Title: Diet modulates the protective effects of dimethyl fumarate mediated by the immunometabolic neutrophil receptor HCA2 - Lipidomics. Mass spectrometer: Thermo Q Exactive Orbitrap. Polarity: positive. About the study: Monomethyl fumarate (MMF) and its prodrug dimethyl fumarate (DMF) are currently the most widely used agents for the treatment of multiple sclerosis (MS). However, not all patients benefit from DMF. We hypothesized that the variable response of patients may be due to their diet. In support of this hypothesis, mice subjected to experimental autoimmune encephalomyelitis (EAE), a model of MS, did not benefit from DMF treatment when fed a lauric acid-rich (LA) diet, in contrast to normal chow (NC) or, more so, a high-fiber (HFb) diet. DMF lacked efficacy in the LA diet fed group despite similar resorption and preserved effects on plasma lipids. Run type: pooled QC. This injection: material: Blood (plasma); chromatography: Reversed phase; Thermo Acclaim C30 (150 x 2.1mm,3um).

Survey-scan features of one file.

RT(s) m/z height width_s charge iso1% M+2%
206 980.628 1.6e6 11 2 87 -
206 631.416 1.2e6 15 - - -
206 527.343 1.1e6 10 - - -
206 870.520 9.8e5 13 - - -
206 839.994 9.0e5 14 2 88 -
206 879.569 6.4e5 12 2 128 -
206 589.317 6.3e5 9 - - -
206 538.310 5.9e5 9 - - -
206 773.956 5.5e5 13 2 79 -
206 862.508 5.3e5 11 - - -
206 950.605 5.2e5 9 - - -
206 607.065 4.9e5 6 3 127 -
206 637.300 4.1e5 9 - - -
206 531.311 3.2e5 9 - - -
206 622.076 2.6e5 9 - - -
207 645.088 4.2e6 17 3 110 -
207 936.603 3.4e6 15 2 97 -
207 958.616 1.9e6 15 2 134 -
207 848.507 1.1e6 12 2 88 -
207 826.494 9.6e5 12 2 85 -
207 836.045 7.6e5 13 - - -
207 857.556 7.4e5 14 2 130 -
207 795.968 6.7e5 13 2 111 -
207 817.981 6.7e5 14 - - -
207 906.076 5.0e5 10 - - -
210 914.590 4.7e6 16 2 100 -
210 630.413 4.3e6 17 3 93 -
210 570.348 1.6e6 12 1 30 -
210 480.341 1.5e6 11 1 31 -
210 804.481 7.8e5 13 2 92 -
210 782.467 6.5e5 12 - - -
210 813.529 6.1e5 13 2 126 -
210 938.609 5.1e5 10 - - -
210 792.019 4.2e5 15 2 60 -
210 760.456 3.7e5 12 - - -
210 374.299 3.6e5 10 - - -
210 511.275 3.2e5 14 - - -
210 578.049 2.3e5 10 - - -
210 610.065 1.9e5 11 3 101 -
210 729.930 1.8e5 12 - - -
